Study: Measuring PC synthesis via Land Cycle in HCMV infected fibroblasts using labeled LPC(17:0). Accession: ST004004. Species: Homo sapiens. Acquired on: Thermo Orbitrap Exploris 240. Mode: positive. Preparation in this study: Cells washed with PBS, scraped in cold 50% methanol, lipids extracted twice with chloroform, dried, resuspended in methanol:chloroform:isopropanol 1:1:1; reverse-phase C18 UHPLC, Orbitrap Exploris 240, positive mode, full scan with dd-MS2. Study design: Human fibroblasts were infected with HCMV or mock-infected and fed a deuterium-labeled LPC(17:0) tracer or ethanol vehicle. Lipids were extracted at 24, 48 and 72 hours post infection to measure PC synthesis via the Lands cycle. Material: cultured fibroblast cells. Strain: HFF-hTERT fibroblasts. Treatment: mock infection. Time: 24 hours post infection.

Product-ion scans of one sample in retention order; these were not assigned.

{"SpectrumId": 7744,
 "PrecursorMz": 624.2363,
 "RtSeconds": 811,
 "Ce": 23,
 "mz": [599.0201, 262.8607, 152.9230, 259.1221, 196.1007, 371.1344, 80.9271, 73.9720],
 "h": [999, 958, 925, 915, 912, 911, 905, 892]}

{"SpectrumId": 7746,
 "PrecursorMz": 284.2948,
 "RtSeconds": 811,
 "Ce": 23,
 "mz": [284.2946],
 "h": [999]}

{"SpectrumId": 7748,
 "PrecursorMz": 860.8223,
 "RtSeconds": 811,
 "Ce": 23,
 "mz": [102.1276, 202.0885, 710.1508, 242.8773, 288.1149, 266.1795, 290.1222, 215.0167, 456.3028, 820.8002],
 "h": [999, 235, 148, 145, 144, 138, 137, 136, 136, 134]}

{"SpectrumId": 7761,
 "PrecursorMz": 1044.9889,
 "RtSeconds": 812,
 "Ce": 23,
 "mz": [852.2024, 243.8586, 828.0208, 180.9380, 184.9702, 523.8993, 255.2737, 558.8544],
 "h": [999, 991, 984, 973, 962, 918, 903, 900]}

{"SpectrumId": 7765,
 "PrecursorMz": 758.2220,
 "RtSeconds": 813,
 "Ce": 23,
 "mz": [299.0617, 429.0882, 503.1064, 355.0696, 415.0368, 359.0285, 281.0507, 239.0948, 221.0847, 341.0189],
 "h": [999, 530, 473, 457, 363, 362, 273, 239, 185, 144]}

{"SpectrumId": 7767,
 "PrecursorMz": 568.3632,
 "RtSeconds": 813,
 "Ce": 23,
 "mz": [483.2711, 445.8781, 191.1040, 240.7388, 276.7646, 138.8292, 97.0750, 63.9580],
 "h": [999, 642, 475, 473, 464, 419, 418, 416]}

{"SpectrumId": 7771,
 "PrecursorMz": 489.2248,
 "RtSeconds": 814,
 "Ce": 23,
 "mz": [489.2254, 433.2512, 377.1887, 78.8799, 450.4503, 328.8851, 234.0354, 474.3412, 151.9348, 275.0750],
 "h": [999, 20, 18, 11, 11, 10, 10, 9, 9, 8]}

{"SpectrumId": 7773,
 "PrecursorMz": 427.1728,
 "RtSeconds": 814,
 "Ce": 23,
 "mz": [427.1725, 280.9228],
 "h": [999, 21]}

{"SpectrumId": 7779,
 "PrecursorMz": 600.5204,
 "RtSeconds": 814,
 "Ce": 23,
 "mz": [466.0751, 300.7244, 88.0140, 85.1012, 222.0062],
 "h": [999, 970, 878, 846, 788]}

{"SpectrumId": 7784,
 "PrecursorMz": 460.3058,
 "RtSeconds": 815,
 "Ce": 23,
 "mz": [125.0107, 95.8818, 143.1810],
 "h": [999, 829, 770]}

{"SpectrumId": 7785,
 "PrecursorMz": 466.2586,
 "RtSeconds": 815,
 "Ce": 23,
 "mz": [105.8793, 177.7911, 308.9094],
 "h": [999, 876, 858]}

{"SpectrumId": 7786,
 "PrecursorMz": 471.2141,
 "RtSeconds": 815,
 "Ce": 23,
 "mz": [471.2137, 393.2069, 89.0595, 237.1334, 210.9810, 124.9153, 157.1066, 308.1686, 332.9240, 408.3054],
 "h": [999, 44, 43, 40, 40, 38, 37, 34, 34, 32]}

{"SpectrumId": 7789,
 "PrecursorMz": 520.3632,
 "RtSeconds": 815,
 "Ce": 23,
 "mz": [413.3125, 421.4651, 203.7738, 97.0805, 398.2186, 369.0361, 411.0590, 188.8750],
 "h": [999, 800, 792, 787, 766, 706, 693, 677]}

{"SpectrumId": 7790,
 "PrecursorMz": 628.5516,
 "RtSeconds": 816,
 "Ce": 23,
 "mz": [75.5311, 112.8060, 338.4666, 107.2097, 112.0130, 162.7644, 211.9660, 559.9235],
 "h": [999, 994, 845, 816, 799, 799, 795, 761]}

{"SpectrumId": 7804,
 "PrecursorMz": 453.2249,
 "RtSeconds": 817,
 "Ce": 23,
 "mz": [453.2244, 81.0698, 155.1432, 57.0699, 183.1740, 127.1117, 89.9183, 326.8107, 71.0856, 119.1301],
 "h": [999, 99, 62, 52, 52, 46, 40, 36, 36, 35]}

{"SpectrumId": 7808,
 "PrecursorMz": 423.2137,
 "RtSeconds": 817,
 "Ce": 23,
 "mz": [423.2139, 89.0595, 285.9030, 133.0857, 343.2986, 79.9530, 91.9462, 57.9435],
 "h": [999, 24, 12, 11, 11, 11, 11, 9]}

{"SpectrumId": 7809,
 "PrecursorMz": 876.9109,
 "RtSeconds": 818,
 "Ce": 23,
 "mz": [102.1277, 577.5184, 603.5352, 578.5243, 575.5026, 579.5350, 604.5373, 576.5073, 431.8105, 230.2229],
 "h": [999, 773, 457, 134, 94, 51, 42, 38, 32, 31]}

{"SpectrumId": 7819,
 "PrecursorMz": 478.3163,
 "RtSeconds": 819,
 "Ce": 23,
 "mz": [319.2411, 262.2976, 342.1227, 163.9562, 473.7853, 155.0143],
 "h": [999, 937, 903, 892, 868, 831]}

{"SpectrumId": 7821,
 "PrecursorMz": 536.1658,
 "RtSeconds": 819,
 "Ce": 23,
 "mz": [299.0620, 415.0360, 503.1066, 61.0314, 281.0519, 200.0627, 159.9358, 187.0740, 182.8978],
 "h": [999, 480, 294, 181, 180, 178, 156, 148, 146]}

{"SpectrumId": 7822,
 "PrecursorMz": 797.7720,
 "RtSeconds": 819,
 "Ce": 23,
 "mz": [797.7717, 556.0924, 265.7101, 96.0782, 195.2269, 238.9150],
 "h": [999, 14, 13, 13, 12, 12]}

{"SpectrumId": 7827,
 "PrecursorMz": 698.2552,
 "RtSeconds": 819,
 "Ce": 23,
 "mz": [102.1276, 509.4554, 221.0848, 295.1029, 239.0946, 537.4871, 369.1217, 421.7988, 124.9505, 547.3555],
 "h": [999, 494, 491, 375, 333, 300, 291, 206, 194, 191]}

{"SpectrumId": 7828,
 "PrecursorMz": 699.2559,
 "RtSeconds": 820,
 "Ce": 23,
 "mz": [102.1277, 509.4560, 537.4880, 601.5172, 481.4255, 510.4641, 614.2126, 575.1916, 397.3321, 425.3650],
 "h": [999, 303, 236, 223, 187, 162, 162, 157, 156, 155]}

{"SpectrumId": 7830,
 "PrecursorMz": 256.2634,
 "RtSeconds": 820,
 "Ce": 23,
 "mz": [256.2632, 256.1857],
 "h": [999, 7]}

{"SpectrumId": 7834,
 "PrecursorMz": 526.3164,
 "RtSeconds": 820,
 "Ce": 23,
 "mz": [441.2244, 133.0859, 327.2016, 73.9005, 399.9042, 123.0956, 55.9595, 161.8573],
 "h": [999, 327, 295, 253, 231, 197, 195, 179]}

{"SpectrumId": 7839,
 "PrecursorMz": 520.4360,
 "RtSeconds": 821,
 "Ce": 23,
 "mz": [202.0658, 142.0365, 154.1132, 103.8840, 58.0010],
 "h": [999, 629, 593, 575, 558]}

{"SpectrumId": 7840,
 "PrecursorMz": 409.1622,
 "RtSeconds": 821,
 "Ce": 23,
 "mz": [409.1619, 133.0862, 337.3039, 63.9857, 63.9834],
 "h": [999, 51, 35, 33, 33]}

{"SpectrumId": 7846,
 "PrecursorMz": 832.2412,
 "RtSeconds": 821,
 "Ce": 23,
 "mz": [355.0702, 299.0617, 221.0846, 281.0511, 415.0373, 503.1067, 239.0957, 359.0311, 784.7476, 280.0867],
 "h": [999, 293, 137, 108, 106, 104, 96, 84, 72, 69]}

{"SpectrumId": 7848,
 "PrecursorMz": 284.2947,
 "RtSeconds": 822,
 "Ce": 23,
 "mz": [284.2945],
 "h": [999]}

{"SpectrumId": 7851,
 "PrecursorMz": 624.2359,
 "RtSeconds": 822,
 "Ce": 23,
 "mz": [369.1218, 164.1787, 169.8546, 283.7059, 432.6894, 406.7860, 495.4766, 198.8075, 82.0453, 210.8683],
 "h": [999, 678, 663, 628, 626, 619, 617, 575, 550, 527]}

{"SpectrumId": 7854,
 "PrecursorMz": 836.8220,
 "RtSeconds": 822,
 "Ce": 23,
 "mz": [102.1278, 357.0683, 124.9769, 515.1677, 136.9169, 290.1194, 302.9816, 587.9315],
 "h": [999, 422, 404, 388, 380, 377, 362, 348]}
